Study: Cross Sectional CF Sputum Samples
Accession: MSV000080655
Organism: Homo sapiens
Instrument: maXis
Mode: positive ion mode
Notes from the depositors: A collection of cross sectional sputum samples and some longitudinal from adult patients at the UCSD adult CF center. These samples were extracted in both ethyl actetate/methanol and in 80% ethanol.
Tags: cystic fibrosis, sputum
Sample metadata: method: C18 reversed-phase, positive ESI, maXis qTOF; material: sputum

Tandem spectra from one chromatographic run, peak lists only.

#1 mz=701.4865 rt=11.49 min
#1 peak 72.079 / 85
#2 peak 80.949 / 95
#3 peak 82.107 / 68
#4 peak 82.944 / 81
#5 peak 124.912 / 78
#6 peak 124.997 / 69
#7 peak 141.050 / 88
#8 peak 184.071 / 999
#9 peak 226.949 / 78
#10 peak 311.255 / 91
#11 peak 337.272 / 88
#12 peak 343.209 / 101
#13 peak 359.216 / 88
#14 peak 361.257 / 77
#15 peak 416.879 / 92
#16 peak 459.159 / 68
#17 peak 473.246 / 75
#18 peak 487.278 / 68
#19 peak 601.392 / 74
#20 peak 643.518 / 195
#21 peak 644.538 / 237
#22 peak 645.527 / 80

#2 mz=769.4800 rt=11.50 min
#1 peak 120.964 / 124
#2 peak 121.102 / 154
#3 peak 164.004 / 440
#4 peak 175.028 / 150
#5 peak 184.076 / 274
#6 peak 234.019 / 118
#7 peak 258.235 / 111
#8 peak 283.231 / 118
#9 peak 289.157 / 122
#10 peak 321.931 / 165
#11 peak 339.276 / 152
#12 peak 361.273 / 217
#13 peak 385.192 / 131
#14 peak 429.376 / 124
#15 peak 508.367 / 114
#16 peak 643.524 / 999
#17 peak 644.537 / 495
#18 peak 645.536 / 315
#19 peak 669.032 / 154
#20 peak 707.504 / 109
#21 peak 711.578 / 137
#22 peak 730.461 / 139

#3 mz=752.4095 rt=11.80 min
#1 peak 120.962 / 93
#2 peak 121.098 / 169
#3 peak 133.105 / 91
#4 peak 135.115 / 94
#5 peak 146.981 / 162
#6 peak 169.127 / 121
#7 peak 361.276 / 362
#8 peak 386.904 / 91
#9 peak 388.287 / 101
#10 peak 393.836 / 104
#11 peak 421.949 / 96
#12 peak 430.048 / 98
#13 peak 551.346 / 91
#14 peak 609.523 / 98
#15 peak 611.547 / 229
#16 peak 695.561 / 103
#17 peak 709.384 / 999
#18 peak 709.479 / 114
#19 peak 710.385 / 533
#20 peak 711.384 / 712
#21 peak 712.387 / 165
#22 peak 750.525 / 111

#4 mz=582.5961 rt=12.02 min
#1 peak 90.975 / 174
#2 peak 120.984 / 148
#3 peak 132.986 / 145
#4 peak 187.031 / 177
#5 peak 206.894 / 168
#6 peak 212.757 / 165
#7 peak 216.917 / 290
#8 peak 218.922 / 189
#9 peak 240.027 / 253
#10 peak 281.293 / 229
#11 peak 282.279 / 999
#12 peak 283.278 / 517
#13 peak 292.881 / 168
#14 peak 299.305 / 375
#15 peak 300.024 / 183
#16 peak 300.310 / 476
#17 peak 309.280 / 174
#18 peak 353.924 / 186
#19 peak 522.595 / 203
#20 peak 524.636 / 171
#21 peak 537.538 / 218
#22 peak 538.541 / 305

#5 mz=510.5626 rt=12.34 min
#1 peak 106.068 / 138
#2 peak 111.047 / 165
#3 peak 129.886 / 140
#4 peak 133.091 / 140
#5 peak 152.966 / 140
#6 peak 172.168 / 134
#7 peak 208.105 / 156
#8 peak 216.927 / 154
#9 peak 226.951 / 138
#10 peak 238.898 / 127
#11 peak 244.016 / 123
#12 peak 254.282 / 136
#13 peak 256.263 / 134
#14 peak 257.255 / 138
#15 peak 258.277 / 138
#16 peak 281.294 / 132
#17 peak 282.278 / 310
#18 peak 372.816 / 138
#19 peak 492.546 / 205
#20 peak 507.541 / 132
#21 peak 508.548 / 999
#22 peak 510.563 / 624

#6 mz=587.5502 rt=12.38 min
#1 peak 87.978 / 147
#2 peak 158.961 / 116
#3 peak 177.114 / 121
#4 peak 189.020 / 94
#5 peak 191.106 / 116
#6 peak 208.897 / 90
#7 peak 216.928 / 175
#8 peak 218.916 / 103
#9 peak 235.911 / 99
#10 peak 267.124 / 105
#11 peak 277.069 / 94
#12 peak 290.931 / 105
#13 peak 295.896 / 97
#14 peak 298.978 / 110
#15 peak 300.978 / 97
#16 peak 391.079 / 103
#17 peak 459.376 / 112
#18 peak 504.520 / 92
#19 peak 520.305 / 99
#20 peak 527.412 / 99
#21 peak 585.395 / 99
#22 peak 587.547 / 999

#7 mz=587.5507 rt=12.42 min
#1 peak 95.078 / 78
#2 peak 159.968 / 119
#3 peak 184.889 / 68
#4 peak 208.886 / 75
#5 peak 216.921 / 88
#6 peak 218.920 / 126
#7 peak 226.949 / 109
#8 peak 231.015 / 78
#9 peak 266.965 / 71
#10 peak 270.991 / 69
#11 peak 286.989 / 78
#12 peak 307.975 / 94
#13 peak 340.376 / 82
#14 peak 344.234 / 97
#15 peak 356.318 / 68
#16 peak 365.141 / 75
#17 peak 394.973 / 68
#18 peak 403.961 / 71
#19 peak 461.343 / 76
#20 peak 545.382 / 69
#21 peak 552.476 / 94
#22 peak 587.552 / 999

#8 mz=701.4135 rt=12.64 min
#1 peak 97.099 / 95
#2 peak 155.187 / 118
#3 peak 184.072 / 999
#4 peak 190.020 / 76
#5 peak 219.090 / 79
#6 peak 226.942 / 83
#7 peak 239.021 / 109
#8 peak 273.182 / 105
#9 peak 315.021 / 84
#10 peak 337.279 / 170
#11 peak 352.889 / 83
#12 peak 362.927 / 143
#13 peak 504.985 / 77
#14 peak 515.294 / 81
#15 peak 559.502 / 80
#16 peak 568.889 / 83
#17 peak 613.529 / 77
#18 peak 668.662 / 81
#19 peak 675.005 / 84
#20 peak 685.436 / 466
#21 peak 686.435 / 168
#22 peak 701.415 / 241

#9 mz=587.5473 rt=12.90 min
#1 peak 80.956 / 114
#2 peak 104.020 / 159
#3 peak 120.002 / 130
#4 peak 158.959 / 154
#5 peak 159.955 / 142
#6 peak 162.902 / 176
#7 peak 162.994 / 116
#8 peak 196.864 / 138
#9 peak 206.890 / 157
#10 peak 210.887 / 142
#11 peak 218.916 / 142
#12 peak 226.946 / 370
#13 peak 232.903 / 133
#14 peak 233.031 / 116
#15 peak 242.855 / 121
#16 peak 283.284 / 135
#17 peak 284.265 / 150
#18 peak 381.163 / 152
#19 peak 382.854 / 126
#20 peak 409.298 / 126
#21 peak 516.985 / 138
#22 peak 587.546 / 999

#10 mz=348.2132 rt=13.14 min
#1 peak 55.936 / 117
#2 peak 83.061 / 117
#3 peak 99.083 / 112
#4 peak 124.086 / 193
#5 peak 148.087 / 464
#6 peak 149.093 / 129
#7 peak 160.094 / 112
#8 peak 165.111 / 250
#9 peak 166.117 / 110
#10 peak 172.087 / 122
#11 peak 189.111 / 256
#12 peak 206.139 / 586
#13 peak 207.121 / 286
#14 peak 207.138 / 217
#15 peak 223.103 / 127
#16 peak 230.138 / 999
#17 peak 231.142 / 300
#18 peak 248.148 / 610
#19 peak 249.131 / 119
#20 peak 249.154 / 178
#21 peak 279.174 / 115
#22 peak 290.159 / 135
